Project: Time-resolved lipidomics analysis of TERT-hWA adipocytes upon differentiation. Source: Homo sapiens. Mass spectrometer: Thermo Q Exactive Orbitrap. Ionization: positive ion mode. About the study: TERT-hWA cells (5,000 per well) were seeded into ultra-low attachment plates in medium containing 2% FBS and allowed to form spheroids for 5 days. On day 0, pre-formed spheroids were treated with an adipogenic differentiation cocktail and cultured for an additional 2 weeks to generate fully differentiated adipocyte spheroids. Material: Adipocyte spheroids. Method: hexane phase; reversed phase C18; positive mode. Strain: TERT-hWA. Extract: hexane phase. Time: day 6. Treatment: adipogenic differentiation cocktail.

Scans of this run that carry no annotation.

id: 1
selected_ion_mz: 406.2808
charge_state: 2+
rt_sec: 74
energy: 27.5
MZ: [61.4530, 66.0740, 69.2245, 80.9486, 83.4387, 97.0062, 97.0092, 116.2231, 134.7702, 164.9209, 185.0815, 222.8796, 243.1615, 324.9845, 340.2644, 375.0652, 447.1847, 747.6172]
i: [74, 999, 80, 362, 82, 208, 177, 76, 88, 857, 291, 442, 80, 86, 96, 101, 86, 104]

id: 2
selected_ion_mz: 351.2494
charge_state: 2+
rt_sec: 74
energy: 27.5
MZ: [54.0482, 54.5295, 59.0500, 66.0083, 66.0103, 80.9486, 82.9456, 87.0812, 97.0061, 97.0091, 101.0602, 134.7578, 151.0969, 164.9208, 214.1075, 222.8794, 380.0005, 399.6978]
i: [73, 75, 96, 367, 415, 360, 89, 999, 196, 137, 78, 73, 112, 508, 72, 79, 70, 73]

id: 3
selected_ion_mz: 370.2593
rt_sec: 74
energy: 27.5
MZ: [71.0863, 80.9486, 82.9457, 97.0087, 109.9928, 151.8062, 169.9451, 176.0301, 222.0764, 240.0874, 277.1076, 278.1110, 296.1495, 328.0825, 340.0682, 344.2907, 353.2317, 360.4381]
i: [142, 829, 469, 429, 115, 119, 110, 137, 203, 234, 247, 805, 265, 999, 131, 133, 122, 117]

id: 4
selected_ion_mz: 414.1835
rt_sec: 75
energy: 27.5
MZ: [80.9330, 80.9485, 82.9456, 91.9777, 97.0053, 97.0083, 164.9209, 180.8942, 186.9908, 249.0391, 278.0608, 327.0780]
i: [313, 941, 413, 357, 397, 999, 518, 481, 365, 329, 366, 612]

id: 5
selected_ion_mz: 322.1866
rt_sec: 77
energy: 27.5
MZ: [63.9430, 64.9629, 80.9486, 97.0072, 115.0759, 142.9590, 157.0499, 164.9211, 182.8399, 187.0970, 219.1661, 219.1746, 291.3367]
i: [162, 163, 999, 500, 188, 167, 319, 202, 181, 498, 178, 966, 188]

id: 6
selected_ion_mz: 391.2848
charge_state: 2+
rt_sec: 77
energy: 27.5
MZ: [57.0708, 63.9558, 66.1686, 71.0864, 80.9486, 97.0067, 149.0237, 164.9207, 167.0343, 169.9164, 191.0708, 209.0816, 306.8520, 489.6436, 519.1279, 638.4529, 659.2598, 729.7705]
i: [192, 83, 660, 287, 198, 286, 999, 83, 183, 91, 104, 288, 127, 89, 93, 89, 96, 84]

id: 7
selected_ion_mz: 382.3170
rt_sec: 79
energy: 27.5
MZ: [59.0499, 63.9398, 80.9486, 82.9455, 88.8690, 97.0073, 103.0760, 114.0643, 164.9210, 212.0546, 295.0471, 307.9785, 320.8484, 335.0752, 366.1609]
i: [92, 68, 999, 156, 61, 198, 124, 66, 231, 79, 78, 59, 69, 70, 67]

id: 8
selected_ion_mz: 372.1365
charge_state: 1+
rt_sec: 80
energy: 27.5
MZ: [64.0167, 66.0561, 80.9486, 82.9457, 97.0064, 98.9847, 174.9925, 186.9817, 196.8664, 197.1488, 279.0700, 327.0789, 335.7863, 340.6859]
i: [90, 999, 421, 173, 255, 252, 218, 98, 104, 88, 104, 260, 106, 111]

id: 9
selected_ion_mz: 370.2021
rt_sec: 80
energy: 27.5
MZ: [80.9486, 82.9455, 97.0059, 97.0090, 190.1703, 205.8704, 235.7878, 237.1128, 269.1383, 328.0818]
i: [777, 316, 290, 276, 142, 125, 117, 380, 161, 999]

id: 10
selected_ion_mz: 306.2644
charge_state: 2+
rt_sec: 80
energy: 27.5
MZ: [66.1831, 66.1850, 71.0864, 73.0656, 80.9486, 88.0763, 97.0053, 97.0083, 107.0708, 133.1228, 145.1225, 164.9209, 219.1747]
i: [107, 220, 71, 999, 339, 41, 40, 87, 56, 96, 213, 549, 384]

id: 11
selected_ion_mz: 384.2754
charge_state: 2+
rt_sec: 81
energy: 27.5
MZ: [59.0500, 66.4976, 80.9486, 82.9455, 95.9939, 97.0078, 102.0920, 103.0759, 123.1173, 146.1981, 164.9208, 355.5284, 465.9978, 490.5867, 496.4819, 543.8038, 548.9686, 585.3759]
i: [87, 587, 947, 222, 78, 216, 446, 999, 104, 75, 206, 79, 95, 99, 80, 86, 76, 76]

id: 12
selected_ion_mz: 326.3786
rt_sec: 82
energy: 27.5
MZ: [59.0500, 66.0835, 66.0854, 80.9486, 82.9456, 97.0053, 97.0085, 98.9848, 117.0914, 159.0424, 164.9209, 174.9925, 232.0942, 233.0357, 238.1158, 258.2859, 281.1754, 326.3788]
i: [25, 30, 95, 117, 46, 21, 31, 158, 25, 51, 23, 23, 11, 11, 15, 14, 12, 999]

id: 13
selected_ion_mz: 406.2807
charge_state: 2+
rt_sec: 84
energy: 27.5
MZ: [58.0216, 62.7660, 66.4065, 66.4084, 80.9486, 97.0077, 129.0188, 164.9209, 180.7706, 185.0813, 199.8984, 220.3214, 222.8797, 223.0634, 262.8887, 434.5829, 489.6837, 562.2620]
i: [91, 102, 678, 153, 316, 296, 109, 999, 92, 229, 89, 92, 439, 118, 147, 100, 97, 109]

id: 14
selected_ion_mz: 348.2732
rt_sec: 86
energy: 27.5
MZ: [54.9423, 55.0518, 60.0329, 76.8882, 80.9486, 82.9456, 97.0068, 98.1138, 147.0385, 164.9209, 194.8113, 208.0870, 219.1746, 222.8798, 231.0981, 326.6859]
i: [61, 65, 67, 61, 361, 166, 194, 69, 83, 999, 71, 77, 160, 287, 177, 73]

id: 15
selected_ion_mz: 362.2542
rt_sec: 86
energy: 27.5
MZ: [59.0684, 60.0816, 65.8961, 65.8981, 73.0291, 80.9486, 81.1171, 83.1074, 97.0071, 107.8710, 129.0184, 158.9202, 200.1882, 213.2143, 263.1932, 266.2054, 296.2001, 343.3054]
i: [126, 500, 618, 999, 128, 291, 120, 135, 549, 114, 217, 118, 121, 115, 128, 132, 136, 126]

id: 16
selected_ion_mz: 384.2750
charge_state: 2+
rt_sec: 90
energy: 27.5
MZ: [66.2318, 66.2338, 80.9486, 82.9456, 97.0056, 97.0086, 102.0919, 123.1172, 164.9207, 209.1176, 237.1126, 254.9446, 260.8218, 283.1547, 293.1754, 339.2173, 462.6713, 585.3738]
i: [347, 315, 610, 155, 116, 144, 257, 109, 136, 88, 999, 81, 79, 546, 282, 295, 80, 138]

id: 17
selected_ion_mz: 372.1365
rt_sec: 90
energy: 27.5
MZ: [58.0840, 66.0291, 66.0309, 80.9485, 82.9456, 83.0499, 90.9775, 97.0067, 98.9849, 105.1094, 159.0411, 164.9210, 248.0654, 301.1639, 309.2054, 312.1958, 321.1250]
i: [130, 354, 999, 517, 168, 289, 141, 403, 239, 134, 146, 168, 124, 123, 140, 103, 115]

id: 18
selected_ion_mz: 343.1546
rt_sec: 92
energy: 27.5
MZ: [80.9486, 90.9773, 97.0077, 105.0340, 123.0444, 163.0757, 164.9208, 170.2139, 224.8768, 240.2328, 260.1488, 266.0715, 325.7822]
i: [389, 108, 125, 382, 68, 999, 314, 40, 57, 90, 48, 42, 45]

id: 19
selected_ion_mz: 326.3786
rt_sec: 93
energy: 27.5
MZ: [57.0707, 57.9818, 59.0198, 59.0500, 60.0817, 80.9486, 82.9456, 97.0059, 97.0087, 98.8785, 98.9848, 117.0914, 124.1012, 130.0929, 159.0422, 164.9211, 174.9927, 326.3787]
i: [12, 10, 10, 37, 10, 123, 31, 24, 22, 11, 138, 16, 10, 11, 40, 30, 20, 999]

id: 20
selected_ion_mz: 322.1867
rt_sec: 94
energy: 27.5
MZ: [58.0818, 60.9836, 80.9486, 97.0052, 97.0082, 104.8927, 107.9413, 187.0968, 219.1754, 234.1578]
i: [212, 172, 999, 212, 617, 179, 182, 350, 201, 665]

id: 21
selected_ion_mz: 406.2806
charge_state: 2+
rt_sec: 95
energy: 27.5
MZ: [62.0406, 66.4071, 66.4089, 66.4102, 80.9486, 82.9457, 90.2174, 90.9776, 97.0080, 164.9208, 185.0815, 195.7610, 222.8794, 256.0744, 259.1541, 449.1589, 450.3259, 534.1674]
i: [84, 625, 127, 94, 344, 116, 86, 102, 214, 999, 280, 84, 460, 84, 113, 99, 84, 95]

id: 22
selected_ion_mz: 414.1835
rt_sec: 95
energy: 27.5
MZ: [63.8909, 66.0496, 66.0515, 80.9486, 82.9455, 90.9775, 94.1172, 97.0071, 102.1286, 127.1683, 131.0155, 131.0392, 164.9210, 203.9889, 213.7915, 327.0789, 355.7903, 399.9164]
i: [116, 403, 999, 227, 214, 131, 121, 493, 203, 135, 169, 113, 452, 149, 127, 327, 145, 153]

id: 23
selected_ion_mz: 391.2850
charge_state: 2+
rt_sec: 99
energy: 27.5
MZ: [57.0708, 66.0639, 66.0658, 71.0863, 80.9486, 82.9455, 97.0065, 122.8334, 149.0238, 157.5418, 164.9206, 167.0344, 191.0710, 209.0811, 216.1198, 231.8472, 306.8527, 642.1091]
i: [140, 190, 626, 172, 338, 73, 251, 79, 999, 75, 97, 298, 128, 131, 72, 97, 163, 81]

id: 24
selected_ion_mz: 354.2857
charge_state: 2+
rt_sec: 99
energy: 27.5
MZ: [57.0708, 59.0500, 66.3717, 66.3737, 80.9485, 82.9456, 87.0447, 88.1128, 90.9773, 97.0062, 101.0604, 103.0760, 156.3194, 231.1289, 235.0972, 253.1441, 344.6721, 385.5322]
i: [108, 145, 200, 243, 224, 107, 100, 94, 105, 107, 80, 999, 60, 60, 86, 63, 63, 62]

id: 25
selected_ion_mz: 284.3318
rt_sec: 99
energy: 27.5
MZ: [80.9486, 81.0108, 82.9455, 89.0604, 90.9772, 97.0054, 97.0088, 164.9210, 166.9165, 204.8638, 207.1747, 208.8853, 239.1490, 244.9026, 284.3318]
i: [251, 27, 35, 41, 36, 49, 82, 551, 31, 28, 56, 24, 38, 33, 999]

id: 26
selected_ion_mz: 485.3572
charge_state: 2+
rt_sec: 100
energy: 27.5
MZ: [71.0863, 80.0550, 80.9485, 85.1018, 87.0447, 89.0604, 97.0075, 124.0812, 133.0862, 149.1176, 155.0991, 164.9210, 177.1127, 199.1257, 221.1391, 259.3201, 347.4698, 485.3598]
i: [97, 89, 154, 100, 116, 999, 242, 120, 961, 142, 100, 233, 397, 109, 180, 80, 93, 128]

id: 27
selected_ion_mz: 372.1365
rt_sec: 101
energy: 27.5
MZ: [53.9906, 57.0708, 80.9485, 97.0056, 97.0090, 98.9849, 110.8997, 174.9928, 181.7803, 277.1810, 281.2125, 291.1790, 313.2377, 326.2160, 327.0786, 341.9172]
i: [253, 577, 999, 807, 663, 670, 277, 526, 262, 343, 603, 267, 324, 629, 552, 258]

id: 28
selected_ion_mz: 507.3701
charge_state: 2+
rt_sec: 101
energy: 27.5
MZ: [71.0864, 80.9486, 85.1020, 87.0449, 89.0604, 97.0080, 122.5216, 124.0811, 133.0864, 149.1176, 164.9212, 177.1127, 211.9903, 306.8532, 432.8882, 683.4769, 955.7853, 972.3464]
i: [109, 118, 150, 108, 909, 335, 102, 124, 999, 190, 99, 365, 111, 101, 109, 100, 100, 107]

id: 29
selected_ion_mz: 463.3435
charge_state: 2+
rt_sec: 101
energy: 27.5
MZ: [66.4975, 66.4990, 71.0863, 80.9486, 85.1019, 87.0448, 89.0604, 97.0080, 121.1229, 133.0863, 149.1175, 155.0995, 164.9210, 177.1123, 199.1255, 249.2933, 660.7943, 762.0851]
i: [150, 652, 130, 225, 137, 119, 999, 235, 98, 904, 171, 112, 115, 495, 131, 106, 96, 106]

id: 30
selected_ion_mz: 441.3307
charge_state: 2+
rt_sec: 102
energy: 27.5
MZ: [66.4108, 66.4168, 66.4186, 71.0863, 80.9486, 85.1019, 89.0604, 90.9772, 97.0058, 97.0089, 133.0862, 149.1173, 155.0990, 158.9642, 164.9213, 177.1125, 627.9149, 823.9692]
i: [210, 470, 308, 323, 184, 200, 810, 181, 188, 176, 999, 110, 125, 118, 145, 363, 108, 134]

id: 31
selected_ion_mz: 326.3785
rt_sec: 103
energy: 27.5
MZ: [59.0500, 80.9486, 82.9456, 97.0056, 97.0087, 98.9848, 105.0044, 109.9771, 117.0915, 135.9500, 159.0421, 173.9398, 174.9927, 297.0270, 313.3374, 326.3787]
i: [36, 122, 22, 20, 24, 154, 10, 10, 14, 9, 38, 11, 36, 12, 12, 999]

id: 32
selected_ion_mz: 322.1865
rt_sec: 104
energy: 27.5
MZ: [72.0195, 80.9486, 84.0210, 97.0052, 97.0080, 104.0196, 111.0448, 134.9446, 142.9475, 157.0501, 164.9210, 244.9982]
i: [348, 999, 343, 354, 881, 310, 414, 300, 299, 426, 376, 368]

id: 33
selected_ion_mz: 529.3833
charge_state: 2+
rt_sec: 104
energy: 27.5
MZ: [80.9485, 85.3880, 89.0604, 97.0054, 97.0080, 124.0813, 133.0862, 155.0996, 156.0812, 165.2912, 177.1124, 179.6757, 320.1724, 350.3255, 519.2884, 693.1720, 771.8731, 964.0568]
i: [146, 132, 999, 143, 363, 212, 995, 170, 129, 130, 502, 148, 145, 127, 159, 140, 188, 174]

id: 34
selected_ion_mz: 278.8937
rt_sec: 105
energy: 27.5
MZ: [57.0708, 80.9485, 149.0236, 167.0343, 191.0706, 209.0812]
i: [324, 151, 999, 65, 139, 191]

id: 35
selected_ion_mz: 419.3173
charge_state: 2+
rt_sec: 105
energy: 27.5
MZ: [66.4081, 66.4108, 66.4127, 66.4152, 66.4167, 66.4182, 71.0864, 80.9485, 82.9455, 85.1019, 89.0603, 90.9771, 97.0058, 97.0087, 133.0862, 140.6853, 164.9209, 177.1125]
i: [353, 365, 123, 251, 336, 255, 528, 196, 142, 189, 999, 124, 209, 233, 843, 132, 213, 486]

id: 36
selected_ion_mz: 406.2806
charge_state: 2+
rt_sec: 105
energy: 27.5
MZ: [66.4076, 66.4099, 66.4112, 80.9486, 82.9456, 89.0604, 97.0069, 110.4636, 151.5208, 158.6592, 164.9209, 185.0813, 222.8700, 222.8793, 223.0640, 352.4408, 458.8592, 628.5405]
i: [331, 445, 257, 225, 149, 126, 328, 106, 109, 107, 999, 304, 110, 515, 205, 125, 107, 131]

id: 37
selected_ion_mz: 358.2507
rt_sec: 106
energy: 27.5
MZ: [80.9486, 82.0732, 91.0549, 97.0057, 97.0089, 149.0238, 164.9209, 209.0805, 215.0840, 222.8797, 275.1411]
i: [124, 110, 999, 183, 214, 368, 721, 130, 336, 125, 110]

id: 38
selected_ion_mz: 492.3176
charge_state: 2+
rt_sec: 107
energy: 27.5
MZ: [69.7648, 73.4116, 79.8238, 80.9485, 90.9772, 94.2478, 97.0072, 117.0917, 133.0863, 164.9210, 195.8570, 215.5664, 220.9351, 241.0361, 306.8522, 360.9666, 767.1541, 960.3986]
i: [215, 238, 240, 629, 302, 246, 866, 288, 224, 680, 239, 264, 361, 245, 999, 272, 291, 311]

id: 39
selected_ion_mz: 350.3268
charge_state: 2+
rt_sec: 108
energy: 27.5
MZ: [66.4086, 66.4108, 66.4167, 66.4180, 66.4194, 71.0863, 80.9485, 82.9455, 89.0604, 90.9773, 97.0063, 97.0089, 133.0864, 151.0967, 164.9208, 222.8802, 429.8557, 471.7704]
i: [461, 468, 170, 151, 152, 167, 515, 171, 416, 191, 281, 109, 122, 795, 999, 108, 126, 119]

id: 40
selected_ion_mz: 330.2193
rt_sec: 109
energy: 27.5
MZ: [75.8825, 80.9487, 82.9457, 91.0548, 97.0066, 98.9848, 136.8626, 150.0723, 154.0951, 156.9143, 158.0252, 159.0214, 159.0423, 191.0791, 215.0840, 238.0163, 239.1646, 275.1416]
i: [179, 232, 508, 248, 624, 999, 188, 184, 225, 201, 182, 278, 362, 190, 899, 188, 206, 367]

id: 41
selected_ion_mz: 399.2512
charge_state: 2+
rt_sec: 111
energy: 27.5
MZ: [57.0708, 59.0501, 66.2318, 66.2338, 69.0706, 80.9486, 83.0863, 87.0812, 97.0083, 98.9849, 101.0966, 119.1069, 143.0105, 164.9210, 199.0734, 222.8805, 231.0786, 299.1625]
i: [425, 61, 79, 283, 83, 134, 310, 58, 111, 49, 573, 57, 176, 133, 999, 56, 87, 197]

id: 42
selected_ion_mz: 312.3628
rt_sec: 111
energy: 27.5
MZ: [98.9848, 155.0471, 159.0421, 211.1098, 215.1048, 267.1724, 312.3630]
i: [999, 313, 219, 183, 51, 56, 672]

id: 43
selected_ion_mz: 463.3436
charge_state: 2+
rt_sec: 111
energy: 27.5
MZ: [66.4092, 71.0863, 80.9486, 85.1019, 87.0447, 89.0604, 97.0060, 107.0708, 133.0863, 149.1176, 155.0995, 164.9212, 177.1127, 186.1176, 217.0106, 221.1386, 283.1746, 835.9338]
i: [371, 116, 93, 94, 114, 886, 82, 80, 999, 97, 108, 80, 368, 57, 54, 99, 58, 57]

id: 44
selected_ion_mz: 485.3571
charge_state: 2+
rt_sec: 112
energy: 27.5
MZ: [72.0129, 80.9486, 89.0605, 97.0083, 121.7113, 133.0863, 149.1174, 157.1762, 164.9208, 177.1127, 283.1768, 285.3417, 368.2100, 451.8095, 468.8755, 485.3604, 684.8456, 689.0120]
i: [147, 357, 999, 581, 158, 971, 193, 153, 386, 257, 194, 166, 148, 188, 243, 202, 161, 185]

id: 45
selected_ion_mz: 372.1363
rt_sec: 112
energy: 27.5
MZ: [80.9486, 82.9458, 90.9773, 97.0064, 97.0091, 98.9848, 108.0262, 164.9210, 174.9930, 257.2033, 289.1753, 327.0792]
i: [999, 407, 333, 711, 314, 340, 287, 329, 446, 305, 303, 567]

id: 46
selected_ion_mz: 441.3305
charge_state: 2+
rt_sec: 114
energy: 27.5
MZ: [71.0863, 80.9486, 85.1019, 87.0448, 89.0603, 90.9773, 97.0081, 124.0811, 130.0864, 133.0863, 146.0940, 149.1176, 155.0995, 158.9645, 164.9208, 177.1124, 259.5589, 327.2024]
i: [292, 51, 128, 107, 979, 162, 272, 75, 50, 999, 51, 118, 102, 114, 78, 476, 62, 51]

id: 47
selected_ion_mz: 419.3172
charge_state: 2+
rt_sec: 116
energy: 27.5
MZ: [71.0863, 80.9485, 85.1019, 87.0445, 89.0604, 90.9773, 97.0065, 102.0682, 107.0707, 133.0863, 149.1176, 164.9208, 177.1124, 199.1260, 221.1384, 228.7191, 443.6085, 630.6701]
i: [325, 198, 226, 71, 999, 96, 419, 85, 108, 875, 140, 136, 302, 81, 102, 129, 66, 67]

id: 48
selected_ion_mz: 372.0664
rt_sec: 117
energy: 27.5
MZ: [65.9993, 79.9899, 80.9485, 82.9456, 97.0063, 98.9846, 171.1716, 174.9928, 249.0754, 318.6719, 325.1758, 327.0775]
i: [999, 101, 169, 139, 246, 137, 89, 164, 104, 95, 100, 161]

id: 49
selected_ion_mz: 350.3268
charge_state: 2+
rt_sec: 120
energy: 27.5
MZ: [66.3783, 66.3802, 74.0971, 80.9484, 81.9517, 82.9455, 85.1017, 89.0604, 97.0056, 97.0085, 133.0862, 151.0968, 164.9208, 224.8758, 397.8359, 402.3395, 562.8066, 668.0104]
i: [501, 198, 104, 297, 100, 122, 118, 532, 196, 168, 230, 999, 718, 205, 93, 97, 99, 116]

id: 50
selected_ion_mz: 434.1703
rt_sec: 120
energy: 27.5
MZ: [57.0713, 70.9128, 80.9486, 85.0233, 97.0083, 146.9772, 164.9207, 174.0653, 200.2418, 204.9644, 230.0570, 295.7852, 306.8541]
i: [150, 163, 352, 180, 485, 176, 999, 166, 169, 162, 179, 185, 170]

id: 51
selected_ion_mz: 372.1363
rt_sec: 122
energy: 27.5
MZ: [80.9486, 82.9457, 90.9773, 91.0276, 97.0075, 98.9848, 123.9960, 128.1061, 131.8410, 135.0703, 156.0616, 164.9205, 173.8615, 174.9924, 311.7188, 312.0756, 327.0787, 364.1725]
i: [703, 607, 539, 336, 999, 636, 358, 330, 341, 311, 336, 376, 383, 545, 420, 350, 425, 370]

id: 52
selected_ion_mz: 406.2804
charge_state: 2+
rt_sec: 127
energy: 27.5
MZ: [66.2157, 66.2176, 80.9486, 82.9457, 89.9649, 90.9772, 97.0082, 123.7153, 164.9207, 185.0810, 220.9352, 222.8795, 223.0640, 257.9224, 259.1547, 529.4109, 610.5031, 672.1161]
i: [291, 960, 470, 288, 139, 168, 262, 138, 999, 593, 135, 679, 178, 132, 138, 132, 170, 140]

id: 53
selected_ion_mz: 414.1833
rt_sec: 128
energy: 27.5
MZ: [80.9486, 90.9105, 90.9773, 97.0072, 122.8576, 164.9211, 189.2243, 191.1742, 234.2740, 254.2595, 327.0787, 369.1261, 398.2187]
i: [580, 260, 412, 999, 322, 996, 308, 301, 279, 313, 653, 668, 344]

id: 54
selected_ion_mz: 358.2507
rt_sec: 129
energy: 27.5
MZ: [54.9107, 56.9346, 76.9013, 87.0707, 91.0549, 97.0064, 97.0093, 149.0237, 156.1636, 164.9207, 215.0836, 216.0535, 222.8800, 226.0281, 230.8823, 237.9921, 241.7910, 275.1412]
i: [100, 102, 114, 122, 999, 340, 128, 490, 117, 700, 569, 115, 334, 114, 112, 107, 114, 190]

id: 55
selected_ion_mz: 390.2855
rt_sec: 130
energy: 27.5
MZ: [50.9921, 55.9409, 66.0816, 66.0836, 80.9486, 82.9456, 83.9634, 90.9772, 97.0064, 113.0013, 196.8658, 223.0645, 224.0647, 225.1860, 232.1734, 241.9080, 381.6643]
i: [104, 109, 999, 453, 866, 140, 114, 165, 428, 124, 139, 199, 130, 139, 117, 141, 132]

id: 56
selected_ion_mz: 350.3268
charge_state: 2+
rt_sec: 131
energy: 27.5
MZ: [57.0707, 65.8353, 71.0863, 80.9486, 89.0604, 90.9773, 97.0080, 103.0396, 119.0709, 133.0863, 147.0655, 151.0968, 164.9210, 165.0761, 222.8796, 224.8767, 476.9641, 536.3907]
i: [168, 999, 89, 140, 508, 202, 289, 214, 177, 122, 160, 926, 502, 161, 120, 169, 80, 85]

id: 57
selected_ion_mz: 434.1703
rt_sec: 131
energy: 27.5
MZ: [52.9988, 80.9485, 96.9226, 97.0060, 97.0087, 123.9544, 128.8973, 164.9208, 205.1496, 227.8484, 270.7606, 277.8206]
i: [194, 495, 325, 274, 431, 198, 269, 999, 221, 229, 198, 251]

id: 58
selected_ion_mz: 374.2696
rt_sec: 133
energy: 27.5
MZ: [67.9287, 80.9487, 97.0068, 98.9849, 102.8692, 109.1498, 114.9946, 131.0529, 139.1821, 164.9210, 174.9927, 176.9894, 187.1123, 200.2442, 227.1284, 306.8523, 329.2117, 346.9800]
i: [127, 310, 343, 219, 124, 119, 120, 116, 129, 984, 185, 141, 501, 130, 999, 210, 209, 148]

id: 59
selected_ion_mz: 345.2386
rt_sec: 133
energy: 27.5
MZ: [65.9936, 72.0593, 76.9327, 80.9486, 82.9457, 90.9773, 97.0074, 109.8955, 147.0568, 164.9208, 173.1176, 204.9104, 218.7848, 231.7943, 289.1420]
i: [999, 73, 73, 422, 492, 260, 348, 71, 77, 116, 175, 80, 83, 92, 140]

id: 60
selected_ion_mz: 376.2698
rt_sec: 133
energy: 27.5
MZ: [66.0056, 66.0076, 72.0250, 80.9487, 82.9459, 97.0068, 100.0854, 164.9210, 197.9559, 253.1957, 308.7536, 335.3404]
i: [608, 999, 134, 446, 150, 509, 140, 779, 135, 400, 134, 140]

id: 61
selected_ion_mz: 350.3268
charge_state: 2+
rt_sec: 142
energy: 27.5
MZ: [57.0708, 66.4109, 66.4129, 80.9485, 85.1019, 89.0603, 90.9774, 97.0074, 103.0395, 107.0708, 119.0708, 147.0656, 151.0968, 164.9208, 165.0763, 171.1384, 224.8762, 227.2007]
i: [109, 95, 491, 171, 87, 426, 188, 185, 165, 95, 202, 163, 999, 556, 121, 117, 95, 87]

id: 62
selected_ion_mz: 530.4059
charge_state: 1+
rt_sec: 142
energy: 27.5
MZ: [54.9140, 59.0289, 82.9456, 85.1021, 89.0603, 96.9977, 97.0079, 128.0066, 133.0862, 160.1014, 211.0379, 247.2052, 282.3376]
i: [334, 263, 371, 428, 357, 270, 999, 302, 539, 290, 316, 371, 345]

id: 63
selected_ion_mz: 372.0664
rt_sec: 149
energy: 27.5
MZ: [66.0538, 66.0556, 80.9485, 86.9999, 97.0088, 98.9848, 129.0550, 174.9923, 222.7954, 225.1853, 229.1329, 327.0787]
i: [178, 999, 205, 93, 264, 234, 83, 107, 93, 86, 116, 185]

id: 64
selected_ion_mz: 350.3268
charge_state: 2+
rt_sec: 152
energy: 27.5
MZ: [66.4144, 66.4161, 71.0863, 80.9486, 85.1019, 89.0604, 90.9773, 97.0072, 107.0709, 133.0860, 149.1172, 151.0969, 164.9208, 222.8794, 224.8765, 227.2012, 385.8631, 432.2103]
i: [603, 133, 138, 102, 95, 541, 354, 221, 91, 99, 94, 999, 517, 167, 124, 141, 88, 83]

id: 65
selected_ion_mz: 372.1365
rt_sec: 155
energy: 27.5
MZ: [57.0707, 80.9485, 90.9772, 91.0131, 97.0058, 97.0086, 98.9849, 121.0653, 121.9803, 166.0948, 174.9925, 200.0460, 229.1344, 287.2603, 305.0540, 324.8481, 327.0790, 329.1035]
i: [610, 845, 884, 418, 653, 949, 894, 847, 446, 416, 885, 435, 606, 451, 452, 443, 999, 487]

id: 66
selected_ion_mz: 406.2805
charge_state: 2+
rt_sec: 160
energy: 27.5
MZ: [65.8267, 80.9486, 82.9455, 90.9775, 97.0081, 143.7678, 150.3548, 164.9206, 185.0815, 220.9351, 222.8791, 239.8360, 245.3144, 259.1552, 302.1552, 360.3239, 722.8002, 740.8484]
i: [999, 191, 130, 184, 316, 75, 76, 371, 208, 153, 364, 87, 98, 90, 95, 113, 84, 94]

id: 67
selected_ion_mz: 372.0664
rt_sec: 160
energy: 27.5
MZ: [51.9693, 65.0286, 80.9486, 81.8971, 82.9457, 84.8669, 90.9774, 97.0079, 98.9848, 109.0396, 142.1476, 174.9927, 229.9650, 237.1705, 306.9940, 327.0779, 357.1780, 362.7987]
i: [257, 295, 480, 248, 310, 274, 293, 786, 999, 273, 273, 434, 260, 250, 263, 568, 273, 274]

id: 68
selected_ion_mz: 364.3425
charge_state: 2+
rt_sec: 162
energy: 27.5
MZ: [57.0708, 66.4121, 66.4144, 66.4156, 73.0292, 80.9486, 82.9457, 89.0604, 90.9773, 97.0056, 97.0084, 133.0864, 151.0968, 164.9212, 252.0504, 306.8525, 597.5426, 630.4568]
i: [154, 199, 516, 196, 196, 223, 148, 607, 614, 165, 233, 122, 952, 328, 136, 999, 126, 121]

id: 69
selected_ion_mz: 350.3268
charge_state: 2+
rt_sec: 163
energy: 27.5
MZ: [57.0707, 65.9004, 65.9024, 71.0864, 80.9485, 85.1019, 89.0604, 90.9773, 97.0077, 107.0709, 133.0864, 151.0969, 164.9209, 222.8794, 224.8769, 355.9868, 573.6522, 644.1279]
i: [102, 256, 512, 143, 180, 116, 525, 209, 298, 139, 180, 999, 554, 158, 73, 75, 70, 79]

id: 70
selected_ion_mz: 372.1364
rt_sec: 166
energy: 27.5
MZ: [80.9485, 82.9458, 90.9771, 97.0068, 98.9847, 125.1480, 134.1381, 159.0721, 174.9924, 213.2606, 283.2646, 285.2616, 327.0779]
i: [425, 248, 231, 999, 531, 179, 165, 179, 339, 177, 268, 200, 451]

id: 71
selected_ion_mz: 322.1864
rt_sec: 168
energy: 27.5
MZ: [55.0435, 66.0501, 66.0521, 80.9484, 89.0604, 97.0076, 107.9675, 163.9254, 187.0970, 195.0643, 215.7586, 266.7544]
i: [160, 999, 765, 275, 180, 638, 262, 156, 356, 154, 165, 194]

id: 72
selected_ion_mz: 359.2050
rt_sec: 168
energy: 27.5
MZ: [80.9485, 90.9772, 91.0549, 96.9224, 97.0060, 97.0094, 112.8887, 128.9540, 137.1460, 149.0237, 164.9209, 165.0445, 171.1927, 211.0944, 216.0869, 222.8794, 232.9085]
i: [125, 79, 126, 75, 209, 97, 49, 50, 52, 80, 999, 60, 50, 55, 56, 298, 134]

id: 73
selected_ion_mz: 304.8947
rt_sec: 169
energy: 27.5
MZ: [80.9485, 90.9773, 97.0061, 97.0091, 164.9209]
i: [44, 999, 61, 49, 41]

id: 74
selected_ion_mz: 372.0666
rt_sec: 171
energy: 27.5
MZ: [80.9485, 82.9457, 97.0054, 97.0082, 98.9848, 143.9739, 174.9925, 283.2631, 327.0782, 357.1899]
i: [499, 400, 368, 879, 898, 276, 487, 740, 999, 310]
